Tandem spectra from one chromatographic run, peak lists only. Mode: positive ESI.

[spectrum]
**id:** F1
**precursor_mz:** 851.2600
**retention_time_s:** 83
351.964;96
382.101;41
406.862;47
467.049;143
473.058;45
497.977;45
542.944;45
548.043;62
611.135;51
616.101;43
659.146;71
660.021;41
660.125;71
681.093;51
754.066;49
770.582;43
805.950;47
851.268;1000

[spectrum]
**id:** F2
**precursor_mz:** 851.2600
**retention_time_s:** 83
100.113;59
193.947;32
333.115;32
406.075;37
453.065;51
467.050;101
485.017;37
527.014;37
533.154;44
560.909;43
640.920;39
658.066;44
660.076;60
660.143;37
699.492;34
735.070;46
754.996;115
851.261;1000

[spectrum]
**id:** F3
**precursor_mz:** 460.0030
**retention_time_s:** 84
100.122;42
136.048;29
181.001;43
192.931;28
193.968;43
215.051;754
215.061;398
216.057;38
223.975;121
250.133;36
267.958;84
267.970;176
267.985;50
268.971;1000
268.985;387
269.979;34
309.171;39
326.088;38

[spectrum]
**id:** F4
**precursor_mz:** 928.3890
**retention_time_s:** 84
83.086;63
100.113;139
268.132;47
325.106;81
325.123;49
641.113;86
649.220;75
688.064;122
736.034;271
736.062;47
737.010;197
737.030;74
737.168;51
737.983;53
738.014;47
757.017;130
811.491;79
928.398;1000

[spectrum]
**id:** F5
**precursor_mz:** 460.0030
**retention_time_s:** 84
100.114;73
168.927;50
181.000;87
215.053;931
215.065;170
216.058;45
223.970;138
223.984;59
224.992;46
237.036;94
237.044;59
267.961;110
267.971;319
268.966;714
268.977;1000
365.002;48
425.006;44
443.013;44

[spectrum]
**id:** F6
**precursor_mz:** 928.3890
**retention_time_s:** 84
100.113;412
101.118;59
262.171;101
325.110;255
473.427;113
487.145;71
487.165;68
649.238;80
664.101;62
714.095;74
735.002;119
735.100;139
736.015;148
737.021;451
737.082;65
832.934;65
886.547;92
928.383;1000

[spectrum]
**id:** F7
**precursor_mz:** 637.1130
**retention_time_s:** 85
188.095;99
237.038;177
282.853;147
321.006;87
366.695;129
369.013;132
384.451;171
427.039;177
427.059;75
440.068;78
445.059;1000
445.085;188
446.053;178
446.137;78
447.030;144
447.070;90
475.000;99
575.032;171

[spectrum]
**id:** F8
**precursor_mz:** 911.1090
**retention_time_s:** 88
100.115;203
283.126;62
504.991;71
647.895;55
670.529;83
706.283;65
718.054;62
719.033;1000
720.012;120
720.042;65
721.030;212
764.464;55
766.570;68
775.971;65
816.505;55
852.302;108
865.891;55

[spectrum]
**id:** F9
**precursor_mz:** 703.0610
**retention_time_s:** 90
262.156;38
391.038;36
445.047;59
468.174;48
476.136;50
489.023;544
490.043;136
492.058;43
510.031;59
510.949;48
511.011;1000
511.055;88
511.984;45
512.034;43
604.962;45
620.939;45
685.055;120
685.082;38

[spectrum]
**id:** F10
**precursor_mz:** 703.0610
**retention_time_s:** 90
100.116;168
234.979;134
237.028;134
452.928;140
489.020;407
489.039;536
490.027;140
491.004;190
510.960;201
511.005;921
511.026;1000
511.047;223
512.008;274
542.924;156
605.039;134
649.931;156
685.061;285
685.107;140

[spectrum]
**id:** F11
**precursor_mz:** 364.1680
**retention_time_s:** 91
83.086;64
100.109;54
132.068;81
142.105;61
156.108;145
158.097;64
174.985;59
178.051;54
185.096;59
191.038;61
214.145;1000
215.146;124
215.156;59
232.152;194
250.871;56
275.166;69
288.986;64
293.133;59

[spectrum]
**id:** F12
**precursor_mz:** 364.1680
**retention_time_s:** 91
100.113;48
115.986;41
132.062;68
156.084;100
172.130;52
178.125;57
193.088;41
196.131;186
196.148;91
204.059;43
214.147;1000
214.158;143
215.140;45
215.177;41
232.156;57
293.144;45
300.159;55
346.188;98

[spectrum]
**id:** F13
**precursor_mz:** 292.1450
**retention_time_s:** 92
83.087;168
100.113;1000
101.118;28
119.049;26
147.043;118
147.052;42

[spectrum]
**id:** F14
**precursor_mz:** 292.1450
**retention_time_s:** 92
83.087;214
91.058;21
97.032;21
100.112;1000
101.118;65
119.049;38
129.114;25
147.045;293
201.053;34

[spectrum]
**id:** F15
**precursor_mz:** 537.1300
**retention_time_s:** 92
100.112;354
130.981;245
201.992;638
202.999;485
244.009;136
245.982;405
246.989;1000
263.987;143
273.017;132
301.105;139
315.989;915
316.996;222
345.075;120
345.088;226
376.047;155
420.027;258
420.045;174
421.041;297

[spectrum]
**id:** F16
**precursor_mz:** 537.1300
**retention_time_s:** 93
155.986;208
201.989;327
203.002;213
204.015;348
228.988;188
244.008;366
245.987;387
246.993;1000
260.005;203
272.006;214
299.989;210
315.985;998
316.993;340
317.997;161
376.047;304
377.057;218
420.034;830
421.041;650

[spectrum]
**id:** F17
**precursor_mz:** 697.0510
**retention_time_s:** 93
402.179;23
416.068;29
464.008;42
467.218;40
473.070;30
482.021;30
487.161;33
496.086;25
503.996;105
504.015;49
504.047;25
504.943;28
504.997;1000
506.001;151
506.998;75
595.056;29
629.769;25
697.050;133

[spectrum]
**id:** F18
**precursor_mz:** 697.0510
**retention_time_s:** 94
215.053;41
315.962;85
406.943;43
463.900;57
483.026;63
485.015;59
486.986;41
500.097;41
503.990;67
504.972;64
504.999;1000
506.013;195
506.073;80
526.964;98
577.032;39
606.949;54
679.050;44
697.057;331

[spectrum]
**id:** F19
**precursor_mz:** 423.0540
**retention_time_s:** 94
115.008;34
128.985;23
154.960;37
154.969;102
187.028;154
187.040;35
213.008;324
226.147;27
231.019;1000
232.021;47
244.155;154
262.159;21
262.168;34
289.060;39
329.020;69
347.037;44
406.193;21
406.206;49

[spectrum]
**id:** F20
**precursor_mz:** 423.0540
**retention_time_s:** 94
110.974;32
115.011;26
128.986;21
133.018;33
154.964;91
172.978;21
187.029;177
188.031;28
213.008;333
231.018;1000
232.019;25
244.154;141
289.076;31
329.020;98
406.206;61

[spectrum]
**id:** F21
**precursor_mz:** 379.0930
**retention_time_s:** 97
100.116;70
118.086;1000
173.058;70
176.077;95
185.029;79
202.061;93
215.054;129
218.013;70
226.047;79
245.107;132
279.107;93
280.101;328
281.104;84
282.109;70
285.027;73
299.061;115
358.147;73
362.159;93

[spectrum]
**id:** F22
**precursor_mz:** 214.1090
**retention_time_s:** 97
55.053;76
57.033;100
69.031;76
72.046;479
72.052;131
72.089;172
73.052;86
79.057;103
83.084;517
85.027;251
99.098;83
102.055;134
114.055;794
114.064;186
131.989;83
132.069;1000
151.021;93
154.975;76

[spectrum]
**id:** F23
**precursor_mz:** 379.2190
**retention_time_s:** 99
113.989;57
118.085;1000
118.092;782
119.090;67
131.096;124
165.106;119
201.049;54
204.892;54
209.079;54
230.131;54
230.145;70
244.160;70
245.164;137
246.033;72
252.869;54
255.116;62
280.102;103
283.108;54

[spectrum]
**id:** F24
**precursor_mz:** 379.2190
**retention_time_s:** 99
70.072;68
118.085;1000
124.996;127
138.972;54
185.001;54
224.135;89
225.010;57
246.060;51
252.105;54
258.952;54
265.111;89
276.973;51
279.089;76
280.085;103
280.112;73
280.999;51
314.989;54
347.087;51

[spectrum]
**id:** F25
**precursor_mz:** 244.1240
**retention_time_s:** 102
55.054;78
69.030;48
83.087;183
84.044;75
85.032;49
96.045;376
97.028;1000
98.062;54
112.114;106
115.036;152
115.043;100
126.055;92
126.064;41
127.038;200
144.066;543
162.076;115
162.085;65
226.147;197

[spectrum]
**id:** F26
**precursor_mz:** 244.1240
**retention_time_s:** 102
69.033;148
81.034;59
83.085;142
85.028;74
96.045;314
97.029;1000
98.059;60
112.112;133
115.040;270
115.053;50
126.053;74
127.039;309
144.067;493
145.052;69
145.067;49
162.077;247
178.124;62
226.141;148

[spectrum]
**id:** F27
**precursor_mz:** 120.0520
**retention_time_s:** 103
51.022;26
77.039;882
78.045;77
91.052;481
91.059;212
92.058;27
93.059;26
93.071;26
94.065;38
102.043;26
102.053;116
103.055;1000
104.054;85
106.072;51
118.060;31

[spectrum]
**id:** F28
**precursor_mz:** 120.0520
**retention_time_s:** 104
62.014;47
77.033;243
77.039;664
77.046;189
78.043;35
78.049;47
91.055;594
92.055;35
92.999;37
93.031;54
93.067;346
102.050;78
103.054;1000
104.057;189
118.073;95

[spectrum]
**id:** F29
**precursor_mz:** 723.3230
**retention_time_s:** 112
244.157;336
262.168;1000
378.038;77
433.016;61
461.023;61
462.120;80
489.099;71
489.968;77
544.323;55
574.262;83
576.150;58
585.722;61
621.558;74
628.126;58
679.005;64
713.162;61
723.316;58

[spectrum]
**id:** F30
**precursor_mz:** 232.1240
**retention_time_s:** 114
55.055;20
72.044;229
83.082;67
83.090;43
85.030;165
114.056;336
132.066;431
214.144;1000
215.148;99
215.165;22

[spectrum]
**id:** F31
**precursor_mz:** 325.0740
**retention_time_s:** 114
56.054;71
102.055;159
102.063;115
103.063;61
122.042;47
124.991;36
149.025;621
150.036;46
160.046;87
163.092;31
168.055;34
174.056;47
177.092;43
178.110;38
183.156;41
250.072;1000
251.080;57
255.087;50

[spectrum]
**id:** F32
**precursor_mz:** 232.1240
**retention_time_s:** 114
55.055;49
60.044;25
72.044;158
72.051;21
83.084;57
83.091;71
85.030;137
114.058;338
115.040;22
132.066;441
196.136;32
214.144;1000
215.149;74

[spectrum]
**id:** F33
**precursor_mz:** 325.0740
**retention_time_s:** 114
74.062;44
85.080;34
102.054;171
120.061;26
121.030;58
149.025;407
150.030;37
160.041;54
167.075;27
174.055;59
177.070;41
208.985;38
213.029;24
230.897;22
250.072;1000
251.067;26
251.082;56
279.071;24

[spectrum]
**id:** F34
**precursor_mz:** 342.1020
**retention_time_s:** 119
108.042;192
108.079;169
108.087;192
110.099;1000
114.059;186
126.058;502
127.064;275
134.059;136
165.089;108
167.969;119
180.135;172
190.123;236
195.052;172
208.134;370
210.081;128
225.964;106
306.110;306
306.129;136

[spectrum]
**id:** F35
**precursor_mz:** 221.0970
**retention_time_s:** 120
70.066;71
81.070;89
86.034;56
106.065;1000
106.072;212
121.070;103
126.130;69
131.061;127
131.072;60
133.036;62
134.044;92
134.062;123
136.068;56
138.071;85
145.090;109
147.045;56
170.954;94
200.996;98

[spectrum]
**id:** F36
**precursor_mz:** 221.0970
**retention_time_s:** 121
91.061;93
102.031;81
105.058;107
106.061;392
106.066;1000
107.072;96
121.064;233
129.050;101
130.060;257
132.045;158
134.061;866
135.062;119
145.089;93
158.056;236
162.132;90
177.078;116
202.957;87
203.090;84

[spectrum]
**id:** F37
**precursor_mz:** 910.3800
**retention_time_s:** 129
222.106;33
274.131;33
382.176;58
422.217;67
447.173;39
604.002;35
651.169;35
677.160;74
678.187;53
735.212;42
858.358;88
874.366;35
892.340;82
892.371;37
892.422;109
893.367;219
894.388;42
910.375;1000

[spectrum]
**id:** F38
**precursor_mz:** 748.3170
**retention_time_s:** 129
112.117;42
180.106;43
244.148;37
244.158;120
262.169;193
406.211;47
406.222;43
424.208;56
425.217;51
503.121;50
527.660;36
534.059;51
568.269;51
703.160;43
730.313;1000
731.303;135
731.337;73
731.360;38

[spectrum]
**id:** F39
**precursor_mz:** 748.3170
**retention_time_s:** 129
244.146;71
244.159;225
262.173;32
324.275;30
388.212;28
404.950;21
406.193;42
406.215;102
477.112;26
582.003;26
586.281;34
695.319;25
712.299;57
730.280;59
730.315;519
730.503;23
731.320;181
748.328;1000

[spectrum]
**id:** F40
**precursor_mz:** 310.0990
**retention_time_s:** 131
91.055;150
97.027;183
97.034;151
105.070;196
112.038;241
117.072;185
120.076;194
120.085;704
127.044;190
130.066;218
131.055;183
132.081;1000
149.023;364
149.034;187
198.094;258
264.119;157
292.121;342
295.104;271

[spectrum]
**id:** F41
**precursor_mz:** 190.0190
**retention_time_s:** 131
89.041;131
101.035;150
101.042;95
102.031;98
109.082;278
116.048;681
116.056;155
117.044;95
117.057;93
128.051;1000
129.052;140
131.057;93
132.083;196
142.066;138
144.046;132
172.041;397
172.052;221
173.075;105

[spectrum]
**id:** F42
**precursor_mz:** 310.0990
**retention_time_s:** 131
91.053;156
108.048;209
115.062;206
120.078;793
120.086;281
130.067;220
132.081;1000
132.089;280
143.057;156
144.084;314
146.061;198
149.030;342
162.083;165
164.070;309
234.062;186
264.121;314
292.119;180
295.107;354

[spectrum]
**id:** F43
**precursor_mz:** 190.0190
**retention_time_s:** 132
89.042;116
116.049;1000
119.075;62
128.048;416
129.055;116
130.072;94
131.063;85
132.048;98
132.075;135
136.004;64
144.043;312
144.078;200
144.088;73
145.037;79
153.030;69
156.089;67
172.039;645
173.043;64

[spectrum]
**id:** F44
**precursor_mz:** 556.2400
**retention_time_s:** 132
133.051;72
135.071;71
226.144;228
226.155;88
244.155;1000
244.164;353
245.170;116
262.164;315
370.186;130
406.207;467
407.211;120
424.216;125
425.213;69
502.240;78
520.241;95
538.251;766
539.250;246
547.353;61

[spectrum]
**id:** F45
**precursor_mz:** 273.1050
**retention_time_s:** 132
83.087;85
91.055;121
96.063;81
109.076;64
110.072;168
119.053;313
121.030;71
126.092;103
126.100;92
127.099;625
135.080;99
147.045;1000
147.053;314
186.047;67
192.032;75
213.100;305
213.113;117
214.087;96

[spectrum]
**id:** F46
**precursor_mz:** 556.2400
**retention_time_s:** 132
81.076;39
226.137;47
244.059;35
244.155;1000
245.153;58
245.162;63
262.160;49
262.174;78
370.189;68
388.200;123
406.207;333
407.206;36
424.211;82
424.226;79
502.229;37
520.247;40
538.251;503
539.246;74

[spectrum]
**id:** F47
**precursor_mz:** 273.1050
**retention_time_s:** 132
68.054;95
84.047;65
86.095;73
91.058;147
100.045;177
110.072;194
119.050;91
119.057;189
127.097;391
128.100;91
135.047;67
147.044;1000
160.084;70
161.080;72
182.095;75
213.103;266
214.115;68
228.128;67

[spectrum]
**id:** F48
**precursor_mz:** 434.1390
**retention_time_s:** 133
158.044;40
171.121;94
178.122;77
179.129;45
180.110;49
200.062;97
200.072;60
258.134;85
279.090;45
300.136;44
300.148;101
316.070;78
334.073;63
398.143;101
399.140;38
416.156;1000
416.183;117
417.158;192

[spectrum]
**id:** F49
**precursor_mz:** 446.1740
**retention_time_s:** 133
87.099;54
200.137;57
206.093;72
210.071;48
245.068;50
245.082;66
254.076;89
255.161;42
263.156;126
270.190;46
299.024;84
305.083;1000
306.083;84
332.173;48
368.105;50
383.120;44
386.185;46
428.763;48

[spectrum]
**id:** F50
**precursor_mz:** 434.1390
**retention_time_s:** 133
96.043;76
96.049;76
112.118;89
140.031;41
140.040;41
176.054;65
178.125;201
200.063;71
204.056;47
218.071;74
258.136;45
286.127;38
300.147;100
334.092;50
398.147;271
416.157;1000
417.163;120
417.179;37

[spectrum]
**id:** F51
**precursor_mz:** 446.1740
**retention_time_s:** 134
86.100;82
130.046;67
134.050;52
186.027;69
201.079;44
217.084;74
231.994;67
244.146;77
245.036;44
284.124;60
293.157;77
305.084;1000
306.086;80
306.098;74
308.088;54
341.067;48
385.214;44
446.168;163

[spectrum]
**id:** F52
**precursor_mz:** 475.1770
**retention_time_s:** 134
200.063;281
200.072;114
201.068;24
201.080;51
228.092;31
239.035;29
248.127;26
259.099;21
260.089;1000
261.091;74
313.190;27
340.164;23
371.147;21

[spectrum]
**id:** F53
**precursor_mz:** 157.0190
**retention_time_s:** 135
55.055;57
56.049;75
71.014;115
74.938;45
80.051;70
83.014;165
83.092;100
85.029;82
103.045;60
103.055;47
111.045;1000
112.042;177
112.078;57
130.065;48
130.070;107
140.066;100
141.067;60
142.064;115

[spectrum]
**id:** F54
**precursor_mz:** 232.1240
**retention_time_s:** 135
72.045;195
74.059;324
84.047;125
85.028;312
86.062;298
114.054;253
116.052;167
116.073;116
120.060;122
132.067;985
133.075;266
136.061;258
148.044;119
172.134;199
185.080;167
187.082;140
187.094;265
214.147;1000

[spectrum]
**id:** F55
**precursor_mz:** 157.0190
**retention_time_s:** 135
55.056;83
68.981;43
71.013;73
72.942;64
83.012;41
83.047;133
84.074;56
107.973;41
111.043;1000
111.049;447
112.050;87
121.028;58
127.058;46
128.066;73
130.070;280
131.835;41
140.049;118
140.074;43

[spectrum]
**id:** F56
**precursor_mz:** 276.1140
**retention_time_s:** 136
83.086;27
96.049;34
97.029;510
112.036;20
112.043;44
114.055;76
114.103;60
114.114;20
119.049;127
147.045;1000
158.045;734
159.050;49
176.054;84
176.061;47
240.124;162
258.134;457
259.139;57

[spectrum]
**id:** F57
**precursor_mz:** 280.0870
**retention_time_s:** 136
91.051;111
120.084;182
130.069;205
132.086;191
135.101;191
136.063;135
136.080;420
141.107;135
144.084;174
149.027;238
173.094;156
174.054;148
199.099;145
201.039;118
201.048;324
202.046;559
202.055;1000
262.155;133

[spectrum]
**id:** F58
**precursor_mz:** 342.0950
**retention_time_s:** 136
108.045;116
124.051;72
139.075;69
162.081;90
164.067;109
172.131;69
192.064;65
194.117;74
224.017;70
226.071;74
226.133;60
236.097;64
244.156;1000
245.156;106
245.167;72
257.085;82
262.159;70
287.098;69

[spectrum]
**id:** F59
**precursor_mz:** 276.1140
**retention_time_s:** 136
97.029;310
112.043;37
114.055;50
114.102;62
119.049;62
147.044;1000
158.045;461
159.047;22
176.056;101
217.138;25
218.119;24
240.123;95
241.127;21
258.134;256
259.138;27

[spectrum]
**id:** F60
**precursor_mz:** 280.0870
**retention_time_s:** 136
77.038;71
91.058;59
95.056;58
103.057;160
109.079;71
120.079;205
120.092;81
121.066;88
132.077;59
136.075;299
136.083;181
156.085;111
174.057;89
199.074;58
200.070;85
201.049;597
202.054;1000
234.115;92

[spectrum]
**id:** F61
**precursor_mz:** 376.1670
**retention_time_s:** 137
128.068;90
132.066;74
134.099;93
150.092;102
160.074;68
171.080;107
194.118;88
198.110;98
201.133;71
216.123;147
226.139;146
244.153;1000
244.166;556
245.156;68
282.061;68
293.148;375
341.168;126
358.198;86

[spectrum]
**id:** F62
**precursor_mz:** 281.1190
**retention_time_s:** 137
83.085;87
91.054;119
107.006;115
108.044;136
109.040;142
109.078;313
110.102;87
120.085;189
136.079;1000
137.074;98
138.065;135
145.084;129
149.035;96
163.089;93
174.056;94
174.066;248
203.053;105
206.095;113

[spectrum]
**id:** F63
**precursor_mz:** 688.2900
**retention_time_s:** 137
208.133;166
226.143;254
244.153;296
262.168;306
370.193;170
424.208;170
424.226;166
425.219;170
523.134;213
533.088;179
538.240;244
624.062;152
631.285;148
634.265;179
635.277;318
670.296;366
671.306;161
688.292;1000

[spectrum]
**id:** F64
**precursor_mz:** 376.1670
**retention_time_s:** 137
69.033;97
84.092;78
97.033;89
116.072;189
144.069;106
180.101;95
182.052;92
214.131;114
216.125;347
226.138;110
244.148;552
244.159;1000
244.172;318
276.136;73
293.143;92
302.180;76
341.171;192
359.131;103

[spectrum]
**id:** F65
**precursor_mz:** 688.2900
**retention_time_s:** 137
203.013;142
226.144;261
232.111;179
244.150;761
244.163;395
245.160;321
370.188;436
388.216;170
406.201;482
407.196;202
408.216;234
424.219;213
502.224;440
503.223;142
634.269;339
670.302;1000
671.304;422
672.298;133

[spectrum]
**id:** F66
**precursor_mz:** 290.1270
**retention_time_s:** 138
99.074;116
110.065;83
125.080;85
127.093;121
127.100;136
127.107;140
130.035;262
147.043;1000
155.086;83
160.076;91
172.056;83
206.097;85
218.130;100
226.100;83
243.116;112
255.123;85
272.134;120
273.167;124

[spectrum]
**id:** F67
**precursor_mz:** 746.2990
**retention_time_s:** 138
246.130;84
260.153;50
270.186;34
375.183;33
446.119;45
486.145;33
510.443;46
520.070;52
569.120;34
577.153;48
582.247;37
700.159;34
710.292;56
712.229;41
728.302;1000
728.344;35
729.304;390
730.309;54

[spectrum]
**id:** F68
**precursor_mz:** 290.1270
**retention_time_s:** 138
81.949;87
86.097;184
91.062;95
112.114;120
126.088;87
127.097;1000
147.035;211
147.043;442
147.050;550
160.048;98
173.087;206
182.061;87
185.050;186
209.056;104
213.107;238
216.092;171
255.120;124
271.823;186

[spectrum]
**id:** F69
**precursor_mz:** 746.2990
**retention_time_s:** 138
112.117;24
114.108;40
115.046;37
244.150;45
260.149;70
391.073;22
408.228;24
471.131;36
497.257;21
568.247;29
645.313;21
710.280;30
710.296;53
711.311;24
728.300;1000
729.297;123
730.152;22
737.468;30

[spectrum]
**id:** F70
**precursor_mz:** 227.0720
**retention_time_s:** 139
70.065;945
70.070;333
72.990;127
81.071;153
82.065;370
84.044;507
84.049;190
99.052;141
109.083;162
116.071;1000
116.081;272
123.096;127
128.071;315
141.987;147
146.077;127
171.982;136
181.096;150
183.107;130

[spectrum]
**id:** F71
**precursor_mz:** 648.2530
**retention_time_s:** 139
138.053;93
139.146;112
163.066;127
191.100;344
191.111;106
224.105;179
244.093;165
257.121;86
301.143;311
302.134;268
320.146;944
321.149;93
329.135;94
357.067;158
379.125;153
463.207;1000
464.202;101
612.266;201

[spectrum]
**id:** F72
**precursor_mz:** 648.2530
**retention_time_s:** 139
128.071;170
168.070;96
186.081;112
191.100;162
236.119;93
301.129;104
320.150;1000
329.138;167
341.064;106
380.027;106
417.020;141
439.121;125
445.193;114
463.204;340
464.211;127
478.238;101
496.233;127
571.773;287

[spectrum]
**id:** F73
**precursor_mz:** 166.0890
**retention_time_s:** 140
77.036;57
77.046;55
84.959;1000
91.054;105
93.067;123
93.079;59
94.030;69
96.998;57
103.054;319
103.063;78
104.063;72
116.967;90
120.053;182
120.078;71
121.028;69
121.036;85
121.065;97
121.073;76

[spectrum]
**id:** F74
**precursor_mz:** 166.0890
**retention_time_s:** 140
66.033;31
77.038;130
84.960;1000
91.054;139
93.067;49
94.030;44
103.051;52
103.057;86
117.058;28
120.041;44
120.049;61
120.079;28
121.036;45
121.053;43
122.068;52
148.045;47
149.110;35
151.055;28

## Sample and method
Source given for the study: cover crops
Preparation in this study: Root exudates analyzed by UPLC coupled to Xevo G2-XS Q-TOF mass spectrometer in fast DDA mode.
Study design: Root exudates of about 19 cover crop species were profiled by untapped LC-MS/MS in data-dependent acquisition mode. Each species has about three replicates, alongside pooled QC and blank samples. The design supports comparing exudate profiles between species.
Material: root exudate
Data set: CoverCrop RootExudates LCMS/MS DDA
Tags: cover crops
Accession: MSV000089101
